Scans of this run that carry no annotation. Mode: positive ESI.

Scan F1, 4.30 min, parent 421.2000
Peak m/z	Rel. Int.
58.064	4
80.948	40
82.945	12
256.224	6
421.204	100

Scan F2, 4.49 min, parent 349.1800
Peak m/z	Rel. Int.
80.948	15
82.945	3
138.132	1
349.184	100

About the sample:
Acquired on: Q Exactive
Sample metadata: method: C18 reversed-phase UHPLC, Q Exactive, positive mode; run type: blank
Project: EMP 500 Metabolomics
